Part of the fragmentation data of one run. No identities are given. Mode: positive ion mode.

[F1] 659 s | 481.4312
121.0940 (757)
133.0770 (677)
190.9361 (612)
192.0098 (725)
213.1095 (999)
230.9981 (548)
270.0351 (661)
299.0487 (242)
311.2924 (999)
315.1606 (773)
344.9783 (661)
353.9789 (983)
362.3034 (757)
367.4453 (645)
377.2114 (628)
380.2818 (870)
389.7995 (661)
410.3959 (741)
417.2437 (403)
430.5106 (483)
434.3624 (483)
449.2323 (371)
459.1368 (822)
468.2017 (500)
478.9954 (193)
479.2828 (951)

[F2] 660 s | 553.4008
101.0552 (216)
109.0623 (153)
120.1259 (129)
134.0863 (166)
135.1089 (129)
161.0705 (169)
161.1109 (106)
164.0027 (136)
181.0434 (159)
182.0546 (183)
268.1648 (186)
268.2965 (196)
279.0107 (149)
282.2754 (146)
284.2888 (163)
287.2020 (116)
302.3086 (129)
312.2935 (149)
313.1757 (773)
314.1752 (272)
315.1690 (139)
327.1987 (106)
345.2479 (126)
355.0650 (202)
384.2843 (176)
396.3470 (163)
397.4171 (126)
454.2004 (143)
496.7966 (123)
522.3580 (123)
536.5629 (159)
537.3605 (120)
550.6244 (999)
551.3460 (256)
551.6323 (279)
551.7011 (123)

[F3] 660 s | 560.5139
104.9920 (999)
107.9928 (242)
111.1123 (711)
165.1538 (545)
204.9976 (484)
227.0447 (711)
227.0657 (318)
256.2519 (605)
274.0284 (545)
337.1155 (500)
345.2072 (590)
368.2578 (817)
377.1107 (605)
442.2551 (363)
493.7371 (726)
502.8458 (197)
507.8101 (500)
553.6890 (469)
555.0803 (575)
557.4315 (605)
557.4780 (726)
558.1547 (620)
558.3474 (106)

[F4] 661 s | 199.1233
103.0451 (277)
110.0870 (195)
115.9605 (261)
119.0706 (293)
130.0576 (244)
132.0803 (271)
141.0682 (244)
143.0816 (195)
144.0542 (299)
144.0888 (271)
145.0469 (277)
152.0546 (386)
153.0646 (185)
153.8187 (223)
155.0574 (461)
157.0807 (261)
158.0897 (163)
167.0668 (293)
168.0815 (277)
169.0696 (999)
170.0035 (136)
170.0735 (185)
170.0969 (103)
171.0955 (250)
172.0982 (125)
181.0707 (244)
182.0771 (478)
182.0852 (212)
182.0929 (559)
183.0825 (516)
183.8846 (130)
184.0933 (559)
185.1148 (668)
186.1199 (185)
192.9343 (98)
197.1055 (201)

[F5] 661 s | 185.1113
98.9522 (207)
98.9739 (247)
100.9513 (318)
114.0381 (242)
115.0517 (318)
116.0459 (333)
116.9544 (252)
117.0515 (242)
118.9590 (222)
128.9550 (404)
129.0612 (187)
130.0735 (227)
134.1762 (303)
139.9856 (252)
142.0482 (262)
143.0816 (252)
144.0829 (373)
150.0640 (237)
153.0449 (247)
155.0624 (197)
156.0600 (318)
157.0832 (212)
158.0547 (232)
159.0833 (434)
159.1020 (298)
160.9417 (237)
169.0682 (207)
170.0800 (939)
171.0866 (999)
172.0926 (192)
172.1185 (232)
173.0731 (262)
182.0922 (262)
183.0963 (338)
183.1569 (257)
185.1119 (293)

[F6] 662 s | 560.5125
104.9917 (838)
111.1099 (785)
125.1245 (803)
215.9647 (214)
256.2576 (821)
323.1404 (999)
380.3659 (946)
390.4230 (375)
392.7616 (946)
444.7092 (768)
445.1331 (642)
459.4508 (714)
477.9842 (571)
507.1544 (696)
530.3307 (874)
534.9590 (678)
540.2501 (553)
542.4998 (286)
553.8234 (464)
556.0777 (535)
557.1244 (821)
557.4907 (553)
557.5424 (607)
558.5012 (732)

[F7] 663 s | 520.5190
91.0492 (173)
113.0585 (188)
123.1098 (115)
135.1087 (194)
145.1162 (120)
149.0152 (147)
172.8923 (173)
185.1302 (156)
216.9513 (147)
236.2034 (103)
236.2310 (118)
251.9889 (150)
252.2613 (256)
253.2696 (126)
256.2610 (126)
264.2646 (999)
265.2693 (382)
265.9567 (129)
266.2720 (123)
266.9993 (179)
267.7019 (76)
268.9240 (126)
279.2264 (68)
282.0327 (197)
282.2774 (832)
282.8786 (115)
283.2803 (126)
303.2671 (97)
310.2816 (150)
313.1268 (153)
407.2011 (76)
491.5064 (112)
517.2950 (115)
517.3472 (197)
518.3000 (144)
520.5173 (156)

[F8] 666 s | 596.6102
127.1270 (109)
133.0793 (127)
136.1007 (88)
138.0644 (103)
177.9388 (88)
188.0959 (90)
191.1809 (103)
224.1284 (94)
226.9430 (105)
227.0839 (103)
231.0133 (94)
236.2316 (115)
239.1486 (105)
247.2025 (140)
282.8027 (117)
284.2596 (86)
286.0201 (94)
291.2219 (86)
302.9623 (96)
311.2908 (999)
312.3244 (788)
313.1769 (92)
313.3250 (131)
315.3389 (107)
320.7889 (94)
330.3339 (211)
340.3234 (160)
340.3532 (181)
341.3612 (109)
376.8368 (113)
439.2649 (88)
445.2816 (129)
549.0552 (88)
580.3359 (98)
593.6006 (92)
594.5769 (101)

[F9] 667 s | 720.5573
109.0666 (176)
130.0487 (136)
164.0056 (157)
175.0867 (117)
183.9118 (141)
184.0666 (999)
185.0684 (125)
205.1032 (149)
251.2668 (130)
291.2151 (117)
299.1245 (130)
299.3034 (152)
337.2656 (232)
359.2518 (202)
361.2704 (125)
374.2228 (117)
390.2436 (157)
415.2063 (115)
432.3249 (133)
436.2803 (117)
438.2845 (130)
459.2691 (115)
497.2635 (130)
555.2777 (115)
557.5209 (123)
562.4549 (136)
578.5447 (184)
600.1283 (133)
601.5084 (117)
608.4079 (179)
631.4761 (152)
681.4996 (117)
683.2405 (208)
684.2203 (128)
717.4131 (173)
718.6766 (117)

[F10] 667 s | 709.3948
115.1052 (441)
123.0726 (393)
133.0833 (420)
135.1253 (489)
145.1166 (310)
147.0959 (289)
164.0004 (710)
173.0812 (379)
180.1672 (324)
184.0712 (365)
193.1307 (427)
209.0571 (358)
229.1152 (310)
232.1215 (517)
267.2732 (303)
277.2227 (331)
293.1604 (434)
309.1271 (317)
342.7170 (331)
361.2696 (861)
365.2749 (476)
369.3931 (310)
369.7067 (289)
420.0365 (379)
423.9191 (310)
425.4607 (310)
460.3102 (379)
537.3796 (283)
560.5363 (324)
566.2551 (338)
652.4821 (427)
653.4572 (351)
667.2422 (999)
668.2346 (489)
669.2427 (310)
705.4630 (365)

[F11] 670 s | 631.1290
130.1506 (215)
188.1583 (167)
195.1347 (277)
207.1567 (311)
248.2072 (201)
264.2433 (263)
266.2848 (215)
274.0710 (249)
282.2468 (287)
297.2036 (268)
313.2820 (282)
319.1940 (258)
320.8596 (158)
344.3130 (220)
347.1356 (206)
355.0573 (186)
360.6953 (263)
363.2275 (335)
375.1503 (167)
401.2455 (182)
427.1358 (167)
431.2639 (225)
531.3447 (282)
540.7599 (316)
548.4159 (158)
553.4218 (163)
560.5036 (999)
561.4988 (698)
562.5150 (263)
563.5161 (215)
569.1550 (210)
588.4147 (301)
607.3868 (196)
612.8661 (167)
628.4291 (182)
629.5674 (201)

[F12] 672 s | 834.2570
68.8916 (77)
149.0369 (70)
167.0535 (68)
184.0704 (123)
221.0787 (175)
223.0781 (62)
225.0397 (65)
226.9482 (63)
239.0894 (210)
240.0870 (150)
274.9803 (80)
275.2245 (69)
281.0502 (138)
285.0240 (89)
295.1034 (97)
296.0945 (81)
299.0569 (198)
300.0639 (116)
348.1403 (78)
355.0683 (999)
356.0640 (298)
356.7043 (62)
357.0656 (126)
358.0711 (82)
359.0274 (76)
361.0320 (70)
369.3458 (62)
373.0779 (89)
415.0318 (117)
416.0352 (72)
429.0860 (79)
430.0855 (65)
432.0918 (67)
503.1073 (141)
560.4930 (78)
579.1555 (77)

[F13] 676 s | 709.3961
133.0765 (489)
164.0074 (641)
173.0779 (489)
175.1282 (435)
184.0676 (424)
200.1352 (456)
201.1272 (663)
214.1149 (608)
216.1431 (652)
216.9247 (522)
226.9482 (489)
229.1414 (500)
259.1704 (608)
279.0832 (489)
297.0967 (435)
311.2950 (522)
319.9082 (435)
329.1947 (576)
353.2669 (445)
359.0641 (435)
426.3213 (445)
427.2584 (445)
435.2855 (532)
447.0660 (489)
447.2890 (587)
541.2771 (456)
560.1103 (532)
571.4868 (608)
652.4578 (467)
653.4496 (445)
667.2270 (999)
669.2365 (500)
693.4531 (543)
695.4192 (532)
705.4497 (576)
707.4432 (532)

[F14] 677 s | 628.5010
112.1105 (114)
149.8396 (87)
173.1173 (151)
193.1247 (137)
197.2161 (111)
202.1161 (108)
219.0958 (127)
271.1078 (111)
300.0534 (132)
301.0468 (119)
309.2801 (108)
317.2062 (95)
339.1967 (156)
341.2003 (103)
355.0606 (87)
357.0578 (127)
359.2152 (111)
370.0346 (159)
373.2218 (111)
400.9542 (98)
403.2321 (114)
417.2387 (111)
429.0783 (103)
435.2491 (111)
459.8266 (106)
512.9646 (114)
533.7729 (90)
560.3745 (130)
560.4997 (999)
560.6618 (100)
561.4998 (188)
561.5808 (90)
562.5086 (248)
611.3249 (98)
625.6585 (95)
626.6243 (124)

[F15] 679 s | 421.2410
129.9850 (510)
146.9756 (999)
149.0178 (343)
153.0744 (219)
171.1338 (645)
176.9791 (531)
183.0599 (510)
198.9917 (416)
202.9233 (531)
236.0814 (270)
256.2677 (395)
285.0246 (385)
321.1378 (759)
322.1440 (552)
363.2277 (593)
368.1202 (354)
419.2166 (489)

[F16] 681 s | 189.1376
58.9884 (216)
73.8736 (166)
95.9295 (307)
100.9511 (170)
106.0558 (224)
106.0722 (182)
106.8975 (187)
109.0435 (203)
114.0571 (182)
118.0458 (199)
118.0631 (261)
121.9536 (162)
123.0590 (187)
130.0552 (270)
133.0767 (158)
134.0885 (220)
138.8906 (216)
139.0782 (187)
144.0757 (211)
144.8623 (195)
145.0717 (460)
146.0871 (377)
147.0919 (294)
148.0695 (203)
159.0861 (999)
160.1013 (278)
168.9750 (211)
171.0866 (440)
172.0878 (216)
172.1067 (448)
173.1030 (419)
174.1097 (692)
175.1074 (174)
185.1065 (253)
187.1221 (195)
189.1369 (240)

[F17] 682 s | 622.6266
117.0793 (510)
146.1102 (437)
147.0930 (385)
148.0986 (333)
155.0647 (614)
216.9103 (343)
221.0764 (500)
255.8790 (562)
265.2499 (354)
281.9626 (520)
282.2767 (468)
311.2923 (801)
312.2895 (593)
333.1015 (447)
338.3404 (999)
339.3397 (354)
380.3159 (510)
417.2551 (510)
419.7949 (572)
443.2886 (458)
459.3533 (583)
487.3472 (437)
511.0650 (468)
548.3502 (354)
554.3766 (395)
555.9517 (427)
561.5121 (604)
571.4209 (468)
602.6151 (520)
603.5190 (510)
619.3992 (510)
620.4011 (437)
620.4394 (562)
620.4791 (333)
620.6009 (489)

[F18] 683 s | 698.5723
63.9386 (92)
133.0858 (76)
161.0551 (90)
164.2114 (95)
181.0008 (112)
181.0446 (616)
184.0659 (79)
191.0621 (79)
196.9507 (101)
207.0565 (167)
209.0777 (193)
226.0740 (80)
236.0536 (80)
253.0669 (999)
254.0674 (223)
263.1252 (79)
271.0789 (77)
297.2012 (87)
309.1293 (205)
309.1343 (99)
310.1273 (87)
310.1344 (85)
325.1975 (148)
328.1470 (87)
335.2549 (134)
339.2823 (137)
349.2401 (98)
364.2470 (84)
409.3356 (76)
411.1086 (82)
439.2804 (87)
520.4990 (80)
525.4218 (92)
560.4975 (144)
561.4963 (142)
696.6584 (76)

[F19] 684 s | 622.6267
115.1089 (268)
125.0487 (196)
133.0809 (205)
135.0899 (178)
156.9853 (187)
177.1056 (178)
183.0539 (214)
217.1091 (214)
217.1707 (241)
224.1631 (268)
235.2316 (174)
269.2922 (174)
309.1325 (259)
311.2899 (370)
314.2995 (254)
315.1678 (214)
333.2823 (223)
338.3361 (999)
339.3274 (169)
340.3475 (219)
351.3545 (236)
365.2692 (223)
406.7747 (178)
407.3005 (187)
415.0462 (178)
449.2682 (223)
479.2807 (223)
570.5780 (196)
573.9238 (174)
577.0738 (169)
604.3927 (232)
609.3527 (196)
609.3919 (214)
619.5126 (219)
620.4230 (339)
620.5941 (178)

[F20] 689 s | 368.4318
107.9617 (945)
151.8876 (500)
169.0707 (874)
172.1032 (909)
194.9901 (731)
216.9251 (642)
225.1389 (571)
228.8227 (642)
309.1649 (696)
356.4193 (500)
366.2101 (999)

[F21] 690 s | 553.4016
88.8900 (221)
114.9617 (182)
133.1016 (186)
158.9608 (150)
221.1438 (182)
231.9717 (162)
238.0625 (162)
263.1214 (194)
264.1972 (158)
278.2956 (170)
281.3441 (194)
287.2009 (174)
297.2917 (201)
301.1531 (178)
307.7697 (142)
310.8489 (174)
312.0954 (146)
313.1737 (999)
314.1846 (233)
315.1759 (174)
315.6695 (174)
333.9400 (146)
337.2238 (205)
383.2577 (158)
395.3558 (146)
419.2314 (225)
447.3051 (194)
461.0294 (174)
487.2317 (170)
550.5079 (158)
550.5733 (146)
550.6224 (971)
551.3356 (150)
551.4139 (182)
551.6284 (359)
551.7240 (174)

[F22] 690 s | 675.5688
133.0782 (999)
164.9180 (749)
179.1102 (824)
189.1387 (550)
257.2455 (525)
264.1228 (687)
283.2562 (412)
283.2830 (687)
284.0704 (562)
373.2363 (575)
433.3495 (787)
454.9664 (500)
464.3931 (500)
505.3407 (587)
527.2509 (562)
538.2765 (637)
551.3236 (674)
552.3347 (462)
605.4936 (449)
606.1791 (500)
607.3944 (812)
623.9811 (512)
631.6080 (637)
637.7126 (662)
639.6031 (525)
643.5994 (424)
647.6587 (462)
663.4492 (724)
671.1689 (500)
671.5452 (550)
671.6277 (437)
672.4529 (500)
673.4438 (562)
673.4935 (749)
673.6194 (525)
673.9860 (650)

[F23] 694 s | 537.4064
99.0113 (628)
112.0262 (628)
127.0323 (799)
128.0322 (699)
156.9930 (457)
195.0592 (471)
221.0465 (528)
221.1382 (771)
240.2658 (657)
241.0961 (557)
252.1497 (571)
256.2575 (657)
264.2603 (742)
266.2808 (699)
277.1289 (585)
284.2854 (971)
302.3027 (628)
303.3048 (442)
311.2912 (585)
312.3031 (599)
329.1802 (585)
345.9756 (557)
360.0260 (785)
370.2065 (671)
391.1072 (757)
409.1621 (699)
449.3151 (457)
485.4378 (699)
504.5009 (728)
505.5113 (699)
521.1387 (471)
522.5220 (999)
526.4433 (557)
534.8254 (642)
535.5618 (657)

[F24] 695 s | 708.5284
100.0534 (181)
125.1222 (191)
142.9122 (181)
146.0835 (184)
180.0943 (201)
184.0655 (310)
263.1508 (222)
266.9827 (164)
279.0731 (184)
288.1562 (211)
322.1567 (327)
333.8459 (167)
335.2068 (194)
350.1550 (191)
362.2794 (167)
391.1072 (191)
416.2838 (164)
434.2904 (307)
435.2874 (348)
462.2853 (389)
540.8235 (174)
551.3305 (320)
552.3494 (201)
601.4817 (174)
607.3881 (303)
608.4500 (177)
618.0424 (174)
638.4673 (177)
668.2504 (239)
686.5025 (170)
704.1555 (170)
704.5093 (743)
705.5164 (999)
705.6147 (181)
705.7244 (181)
706.5191 (334)

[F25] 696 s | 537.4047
111.1123 (460)
129.9850 (382)
167.0050 (487)
167.0462 (547)
173.0678 (226)
193.1443 (391)
254.2398 (521)
256.2629 (999)
264.2640 (269)
265.2663 (487)
266.2686 (313)
279.1835 (348)
284.0614 (547)
284.2888 (782)
285.2885 (417)
305.0162 (374)
309.2701 (452)
311.1693 (426)
311.2957 (339)
313.3138 (191)
340.2239 (426)
359.1366 (348)
379.0100 (408)
385.1427 (382)
385.2130 (452)
388.3785 (209)
402.9731 (321)
424.1396 (530)
462.5104 (261)
466.9451 (382)
492.1910 (235)
504.0331 (209)
504.5290 (339)
505.5126 (382)
518.2192 (443)
522.5342 (339)

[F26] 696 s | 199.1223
101.1032 (214)
101.9271 (270)
115.0496 (320)
129.0589 (295)
130.0604 (289)
140.0495 (346)
142.0576 (289)
143.0720 (251)
155.0634 (302)
156.0748 (295)
157.0706 (314)
158.0856 (540)
159.0844 (214)
162.1226 (264)
166.0550 (245)
168.0763 (320)
169.0695 (415)
170.0718 (999)
170.0955 (383)
172.1060 (251)
173.0862 (264)
182.0784 (346)
183.0954 (145)
184.1025 (478)
185.1141 (258)
186.1139 (390)
196.0975 (358)
197.0993 (408)

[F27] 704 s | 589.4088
103.0715 (815)
104.9954 (738)
109.0916 (784)
125.1251 (599)
149.0376 (645)
173.0708 (845)
181.0443 (584)
203.1137 (876)
208.1263 (999)
214.9552 (692)
217.1133 (999)
256.2365 (784)
264.2602 (522)
286.2964 (692)
289.2123 (369)
301.9600 (507)
305.1281 (722)
312.3398 (907)
326.2393 (430)
351.2409 (477)
355.2457 (584)
366.3559 (384)
372.8197 (661)
408.2631 (599)
415.2675 (584)
428.8410 (507)
457.0339 (615)
473.2397 (738)
477.2646 (645)
478.2779 (722)
525.2916 (707)
535.2560 (692)
554.0132 (722)
580.2838 (769)
587.4660 (446)
587.5528 (553)

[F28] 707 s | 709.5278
109.0916 (346)
175.1290 (488)
215.1390 (511)
263.1585 (496)
273.1799 (449)
285.2134 (574)
295.1978 (346)
309.2883 (464)
310.1286 (393)
337.1893 (393)
337.2623 (401)
361.2822 (449)
377.2737 (338)
391.7625 (338)
447.2827 (614)
454.0403 (346)
510.3159 (409)
576.6902 (338)
604.4305 (401)
605.6246 (338)
607.3786 (378)
639.4977 (905)
661.4361 (464)
663.4546 (999)
663.6450 (362)
664.4583 (409)
667.2420 (417)
668.2365 (614)
668.2845 (409)
670.2301 (386)
670.9565 (496)
691.4669 (338)
700.9843 (370)
705.9921 (346)
706.5208 (456)
707.3407 (346)

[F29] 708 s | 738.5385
103.9439 (584)
149.1249 (595)
155.0130 (531)
164.0036 (563)
185.0738 (648)
185.1279 (478)
189.1451 (978)
199.1576 (606)
260.2487 (489)
261.2414 (478)
284.2194 (563)
294.2787 (489)
313.2050 (723)
359.2351 (627)
361.2704 (553)
376.0107 (627)
377.2695 (584)
387.2897 (553)
416.1839 (531)
504.3732 (521)
507.2861 (531)
540.8533 (542)
556.4738 (606)
559.4721 (510)
591.4020 (489)
598.4754 (500)
599.5061 (595)
601.5250 (999)
607.4095 (595)
609.4931 (542)
611.4594 (542)
664.4445 (531)
683.4775 (553)
695.4548 (595)
735.5323 (861)
735.5665 (638)

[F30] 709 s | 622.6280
107.9577 (500)
132.0965 (662)
137.1355 (639)
157.0983 (569)
188.0931 (686)
205.1004 (488)
207.0597 (488)
213.9411 (593)
218.1051 (500)
241.2052 (569)
283.1839 (465)
311.2914 (999)
312.2832 (383)
313.1839 (558)
315.1729 (441)
315.2859 (441)
338.3364 (511)
350.9721 (511)
355.2341 (511)
359.2011 (488)
371.1693 (476)
377.2076 (476)
393.2836 (558)
454.2178 (360)
456.3489 (732)
508.3891 (441)
532.9794 (546)
553.4009 (534)
578.3629 (407)
585.3648 (511)
602.4896 (383)
603.4813 (349)
613.3253 (476)
619.3561 (511)
620.4338 (500)
620.4894 (325)

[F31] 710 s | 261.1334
89.0329 (292)
94.0582 (367)
121.0741 (367)
170.0864 (340)
175.0574 (360)
187.0955 (320)
188.0683 (258)
204.0642 (353)
233.1042 (299)
234.1107 (401)
245.1202 (387)
247.1275 (285)
248.1248 (999)
249.1328 (285)

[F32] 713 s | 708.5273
104.9768 (224)
120.9583 (224)
124.1187 (285)
129.9828 (260)
164.0104 (219)
173.1622 (255)
265.1629 (316)
267.0876 (219)
279.2169 (209)
305.9553 (331)
328.2253 (235)
366.2372 (209)
373.1496 (219)
385.2484 (260)
458.3654 (357)
488.0334 (240)
495.2637 (250)
495.3257 (214)
528.4816 (235)
529.4849 (265)
551.3298 (454)
589.4921 (224)
607.3951 (999)
608.3973 (714)
618.6182 (224)
647.2870 (296)
652.4636 (408)
663.4530 (433)
664.4504 (576)
665.4626 (591)
667.2496 (235)
670.2426 (219)
688.4667 (571)
705.5152 (423)
706.5778 (214)
706.6254 (280)

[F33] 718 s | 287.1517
48.9105 (106)
107.0826 (552)
115.9603 (670)
122.0589 (717)
123.8326 (588)
134.0054 (447)
144.0061 (611)
161.1156 (552)
163.9590 (694)
172.0873 (552)
172.1056 (517)
175.0598 (505)
187.2204 (705)
200.1043 (611)
217.1769 (576)
218.0897 (259)
240.2257 (999)
260.1387 (411)
272.1012 (447)
273.1458 (681)
283.0859 (540)
283.1194 (494)
285.1316 (905)
285.1685 (505)

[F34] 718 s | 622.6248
82.9433 (606)
132.9228 (651)
160.1372 (787)
162.9924 (727)
186.1221 (666)
189.1445 (742)
197.9738 (742)
203.0335 (742)
235.1465 (606)
247.1610 (742)
269.1392 (651)
282.2864 (999)
287.1238 (742)
293.1594 (818)
294.9368 (621)
311.2924 (636)
313.1758 (621)
338.3396 (606)
339.3514 (863)
340.3553 (727)
341.2956 (697)
343.1248 (742)
356.0621 (636)
358.9813 (757)
360.2414 (697)
376.9862 (818)
478.3063 (803)
505.3550 (666)
520.3172 (727)
553.4115 (697)
601.4996 (848)
602.4778 (681)
604.0268 (651)
619.4297 (651)
619.4996 (833)
620.3794 (651)

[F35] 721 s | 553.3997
129.9896 (147)
174.9839 (113)
194.9903 (141)
212.9033 (126)
219.1640 (126)
225.0197 (196)
233.1074 (144)
244.1214 (113)
246.1118 (113)
257.1955 (144)
262.2583 (172)
263.1927 (227)
270.2737 (116)
281.0417 (129)
292.9592 (126)
309.1198 (120)
311.2848 (138)
313.1790 (999)
314.1792 (328)
320.3220 (159)
325.1974 (120)
328.2145 (135)
354.2071 (138)
405.7177 (126)
417.2273 (165)
503.3501 (169)
505.4323 (135)
516.2964 (120)
535.4990 (135)
535.5818 (120)
550.6234 (352)
551.3555 (147)
551.4779 (138)
551.5564 (150)
551.6302 (227)
551.6873 (138)

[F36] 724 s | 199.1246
78.0683 (340)
118.0651 (319)
123.1340 (368)
130.0551 (409)
130.0710 (333)
137.0349 (278)
142.0739 (326)
142.9599 (361)
144.0730 (319)
155.0614 (354)
155.0844 (486)
156.0571 (180)
157.0803 (402)
158.0693 (236)
167.0567 (527)
168.0766 (402)
169.0678 (603)
170.0750 (506)
171.0866 (312)
172.1108 (257)
179.1159 (208)
181.0757 (465)
182.0876 (715)
183.0894 (569)
183.8788 (76)
184.0964 (645)
185.1041 (999)
186.1099 (659)
187.1278 (243)
195.0815 (291)
197.1025 (229)

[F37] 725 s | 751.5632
123.1114 (163)
143.0790 (163)
155.0015 (196)
159.1068 (163)
163.1431 (305)
173.1260 (172)
184.0667 (625)
203.1744 (308)
255.2239 (166)
270.2275 (178)
279.2731 (175)
287.2354 (257)
289.0930 (220)
305.2759 (166)
320.0439 (178)
361.2709 (791)
362.2709 (362)
363.2839 (269)
364.2641 (299)
385.2705 (999)
386.2754 (426)
387.2869 (719)
388.2876 (368)
390.2731 (413)
502.2387 (166)
558.3845 (169)
610.5278 (166)
611.5486 (175)
613.5530 (175)
614.5547 (166)
706.4719 (211)
707.5122 (175)
709.3789 (432)
710.3780 (238)
711.3755 (308)
747.5053 (178)

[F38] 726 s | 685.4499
70.8795 (143)
107.0522 (146)
115.0668 (184)
117.0839 (193)
133.0793 (149)
143.1008 (130)
145.1118 (178)
147.0971 (203)
153.0155 (133)
167.0670 (162)
184.0679 (999)
202.1139 (209)
213.1039 (139)
213.1329 (159)
222.1314 (136)
227.1170 (181)
237.1162 (181)
265.1744 (168)
279.9158 (159)
293.1714 (260)
294.1719 (282)
295.1874 (317)
308.8823 (139)
327.2892 (149)
392.2429 (139)
418.2566 (206)
423.3049 (143)
427.3053 (162)
429.0872 (162)
431.0982 (206)
453.2729 (146)
492.1918 (178)
608.4034 (143)
609.3915 (206)
612.4242 (168)
665.4481 (165)

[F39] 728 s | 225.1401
78.8845 (263)
97.0965 (277)
107.0828 (239)
116.9567 (172)
118.9555 (263)
126.9608 (182)
138.9540 (205)
139.0924 (225)
142.0457 (201)
143.0696 (301)
145.9588 (229)
152.0471 (244)
155.0623 (339)
158.0896 (225)
159.0366 (210)
169.0708 (277)
169.0915 (291)
170.0802 (411)
181.0893 (172)
182.0786 (359)
183.0858 (397)
184.1017 (158)
185.1035 (263)
195.0879 (999)
196.0886 (263)
197.1055 (249)
198.1142 (153)
200.1074 (220)
207.0250 (201)
207.0851 (172)
209.1144 (392)
210.1131 (425)
210.1541 (205)
211.1041 (215)
211.2111 (220)
223.1194 (196)

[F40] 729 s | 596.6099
122.0238 (328)
129.9848 (235)
158.9536 (262)
160.1348 (257)
205.0969 (262)
216.1344 (284)
219.1606 (262)
226.9453 (278)
229.2289 (175)
270.9931 (191)
276.9470 (289)
277.0993 (289)
283.2601 (311)
290.9223 (229)
309.1296 (268)
311.2867 (235)
312.3221 (999)
313.3300 (502)
325.3079 (229)
327.1585 (218)
330.3402 (224)
331.3462 (273)
336.7533 (344)
340.3464 (251)
341.2222 (246)
381.0611 (317)
417.2427 (240)
419.2160 (246)
479.2816 (420)
513.8120 (289)
526.4620 (202)
585.1754 (262)
594.5740 (175)
594.7531 (137)

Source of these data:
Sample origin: Homo sapiens
Mass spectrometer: maXis
Sample: material: sputum; clinical group: cystic fibrosis; extract: ethyl acetate then methanol
Study: Old Sputum Longitudinal
